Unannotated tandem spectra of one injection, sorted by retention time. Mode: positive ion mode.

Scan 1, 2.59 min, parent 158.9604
72.936[4]
89.037[35]
116.048[100]
120.951[5]
140.956[5]
144.042[60]

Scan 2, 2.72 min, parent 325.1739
84.080[2]
101.059[2]
124.061[2]
125.069[5]
126.053[7]
163.087[3]
207.111[22]
208.115[4]
225.122[28]
226.125[4]
307.163[6]
325.175[100]

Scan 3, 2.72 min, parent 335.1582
72.081[4]
84.080[7]
101.057[4]
111.077[4]
135.052[9]
136.076[5]
208.117[4]
235.107[64]
236.108[13]
238.124[15]
245.984[5]
258.157[4]
277.140[3]
335.159[100]

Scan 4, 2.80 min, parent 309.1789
109.074[11]
120.078[7]
129.100[5]
130.051[5]
147.089[12]
162.049[5]
164.069[5]
209.128[68]
210.130[11]
288.927[6]
309.177[100]

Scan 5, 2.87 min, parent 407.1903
84.044[4]
84.083[5]
98.057[3]
130.084[4]
147.107[5]
156.080[5]
202.049[3]
223.137[3]
243.078[7]
349.181[15]
350.181[3]
407.189[100]

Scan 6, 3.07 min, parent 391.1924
86.095[6]
110.071[13]
114.056[5]
116.069[7]
120.080[18]
129.100[7]
148.115[5]
183.112[6]
214.106[7]
297.992[5]
335.148[5]
353.963[5]
391.191[100]

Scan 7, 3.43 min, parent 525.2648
112.084[7]
169.098[7]
194.117[19]
196.132[15]
239.137[43]
240.136[8]
290.181[6]
336.194[13]
361.185[9]
396.221[22]
397.232[9]
465.236[6]
466.221[14]
525.266[100]

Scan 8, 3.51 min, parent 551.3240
70.066[7]
100.075[7]
110.072[10]
120.079[12]
146.081[21]
191.069[8]
229.118[8]
259.162[34]
263.142[9]
263.179[7]
287.159[9]
412.186[7]
533.253[5]
551.323[100]

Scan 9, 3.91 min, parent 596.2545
126.019[24]
129.100[8]
199.144[15]
208.060[11]
209.129[11]
227.143[9]
227.178[11]
319.239[12]
320.242[11]
337.252[43]
462.269[100]
463.271[25]
464.269[11]
513.294[10]

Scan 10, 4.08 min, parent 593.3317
166.082[5]
343.164[100]
344.171[49]
345.179[62]
346.186[13]
466.232[7]
467.240[20]
468.249[88]
469.253[21]
470.263[30]
471.266[10]
591.316[22]
593.332[67]

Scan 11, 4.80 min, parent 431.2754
81.065[5]
143.082[4]
159.115[3]
171.116[4]
199.149[4]
233.084[3]
337.254[5]
353.054[4]
355.261[11]
356.260[3]
373.268[4]
411.221[4]
429.290[3]
431.277[100]

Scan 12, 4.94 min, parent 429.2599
109.098[21]
159.114[20]
353.241[15]
355.261[17]
429.262[100]

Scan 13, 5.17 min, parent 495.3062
253.101[5]
445.231[5]
453.264[7]
465.251[11]
466.262[6]
483.262[6]
495.308[100]

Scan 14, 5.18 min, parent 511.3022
107.084[4]
145.094[4]
187.146[4]
448.532[4]
509.325[7]
511.303[100]

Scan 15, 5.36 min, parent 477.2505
413.235[14]
431.246[66]
432.254[20]
449.257[100]
450.260[21]
467.272[4]

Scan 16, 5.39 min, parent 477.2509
75.024[5]
173.129[5]
330.921[4]
395.226[10]
413.237[22]
414.241[10]
431.246[50]
432.253[16]
449.258[100]
450.262[29]
451.270[8]
467.268[9]
468.272[4]

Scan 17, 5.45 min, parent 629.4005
133.098[7]
317.155[4]
587.285[5]
605.307[10]
629.402[100]

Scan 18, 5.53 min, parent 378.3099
95.059[8]
122.080[5]
258.878[5]
274.889[7]
292.904[5]
294.900[7]
305.294[100]
306.298[15]
310.913[4]
312.909[5]
332.308[41]
333.307[15]
334.322[20]
378.311[58]

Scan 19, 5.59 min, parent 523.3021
323.143[5]
449.273[5]
505.295[7]
523.304[100]

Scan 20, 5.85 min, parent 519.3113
84.958[1]
162.916[1]
239.264[1]
325.907[1]
461.307[15]
462.312[3]
463.313[1]
519.313[100]

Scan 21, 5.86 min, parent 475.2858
276.889[2]
417.279[16]
418.287[12]
475.287[100]

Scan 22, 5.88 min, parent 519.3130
229.141[3]
428.826[3]
431.245[8]
449.256[8]
461.309[15]
462.318[7]
467.273[7]
519.315[100]

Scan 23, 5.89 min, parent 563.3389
505.340[11]
506.334[4]
563.339[100]

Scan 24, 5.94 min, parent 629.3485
105.071[1]
225.109[10]
226.113[2]
288.926[2]
357.150[1]
427.231[21]
428.231[6]
559.255[1]
629.351[100]

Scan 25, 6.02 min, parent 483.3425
187.147[2]
206.926[1]
224.994[1]
299.255[1]
435.250[2]
437.264[10]
438.269[3]
447.237[1]
481.242[1]
483.343[100]

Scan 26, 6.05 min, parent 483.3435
437.264[18]
438.269[5]
481.321[3]
483.346[100]

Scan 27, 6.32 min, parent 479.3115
131.003[4]
136.916[4]
195.020[3]
424.175[3]
431.327[3]
477.259[3]
479.312[100]

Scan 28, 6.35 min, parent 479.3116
121.099[9]
479.311[100]

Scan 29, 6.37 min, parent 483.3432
180.928[4]
480.320[4]
481.275[4]
481.328[60]
483.343[100]

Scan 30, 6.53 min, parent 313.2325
95.085[6]
121.099[5]
135.113[10]
161.132[9]
179.083[6]
213.077[5]
217.142[7]
226.145[13]
235.151[9]
245.123[5]
257.120[5]
267.164[5]
299.158[5]
313.234[100]

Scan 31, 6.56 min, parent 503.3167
445.316[14]
446.316[3]
501.298[1]
503.319[100]

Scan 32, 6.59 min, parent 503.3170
136.918[1]
445.314[13]
446.313[3]
465.333[2]
501.297[2]
503.318[100]

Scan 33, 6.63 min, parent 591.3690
477.145[3]
533.367[17]
591.370[100]

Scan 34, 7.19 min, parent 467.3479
123.114[5]
159.112[7]
177.162[9]
262.920[6]
465.230[7]
465.329[11]
467.349[100]

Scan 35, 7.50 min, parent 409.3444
80.945[24]
135.115[24]
147.115[22]
175.109[23]
175.152[25]
189.127[47]
201.131[23]
201.161[32]
203.140[100]
203.178[20]
216.189[21]
217.155[94]
218.160[24]
409.343[47]

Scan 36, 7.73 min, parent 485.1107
210.086[5]
485.112[100]

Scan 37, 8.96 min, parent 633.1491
356.069[3]
357.066[4]
633.148[100]

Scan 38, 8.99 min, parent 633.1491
223.063[1]
224.063[1]
225.047[1]
227.041[1]
266.993[1]
285.005[1]
286.013[1]
355.069[2]
357.072[1]
361.021[1]
371.092[1]
372.104[1]
373.101[1]
633.150[100]

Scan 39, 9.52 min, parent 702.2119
80.949[23]
184.884[32]
223.063[46]
281.048[31]
284.814[19]
285.007[21]
299.057[24]
355.067[100]
356.067[35]
357.062[27]
359.027[36]
371.103[28]
429.080[30]
430.088[18]

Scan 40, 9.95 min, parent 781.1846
223.065[2]
284.815[2]
299.066[2]
301.060[3]
342.774[3]
343.014[1]
355.069[2]
356.070[4]
357.066[2]
372.101[1]
373.100[2]
429.085[1]
431.086[2]
781.188[100]

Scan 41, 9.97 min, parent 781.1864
73.045[1]
223.063[2]
267.000[1]
284.812[2]
299.058[2]
300.058[1]
355.069[3]
356.069[3]
357.062[3]
358.070[2]
359.027[1]
373.098[1]
431.085[2]
781.189[100]

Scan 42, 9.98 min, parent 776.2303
223.062[46]
225.054[16]
281.047[18]
284.811[14]
285.006[18]
297.085[16]
299.060[48]
341.023[14]
355.069[100]
356.071[35]
357.069[32]
359.029[37]
371.097[36]
429.093[37]

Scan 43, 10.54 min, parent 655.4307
445.272[18]
446.275[7]
460.295[79]
461.299[23]
462.302[5]
478.302[4]
655.433[100]

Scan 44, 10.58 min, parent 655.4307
197.075[7]
347.186[7]
445.269[16]
446.268[6]
460.222[7]
460.295[100]
461.296[24]
653.352[7]
655.432[93]

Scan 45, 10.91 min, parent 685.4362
123.041[7]
137.056[5]
158.983[5]
181.082[8]
190.901[6]
221.116[6]
279.114[6]
337.164[5]
519.251[6]
683.555[12]
685.434[100]

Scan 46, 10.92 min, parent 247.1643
83.059[6]
107.059[9]
124.085[100]
125.087[6]
148.086[27]
165.113[12]

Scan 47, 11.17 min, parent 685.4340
123.038[1]
158.961[2]
181.081[1]
205.042[1]
209.079[1]
216.924[1]
226.953[1]
251.128[1]
253.101[1]
267.120[1]
385.183[1]
519.259[2]
683.582[1]
685.437[100]

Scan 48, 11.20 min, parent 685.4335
685.437[100]

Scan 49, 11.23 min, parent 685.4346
685.436[100]

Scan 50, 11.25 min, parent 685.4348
685.436[100]

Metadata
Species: Mus musculus
Instrument: maXis
Genotype: TH-Cre
Material: feces
Treatment: activating DREADD virus with C21
Time: day 9 of C21
Tags: mouse, enteric nervous system
Accession: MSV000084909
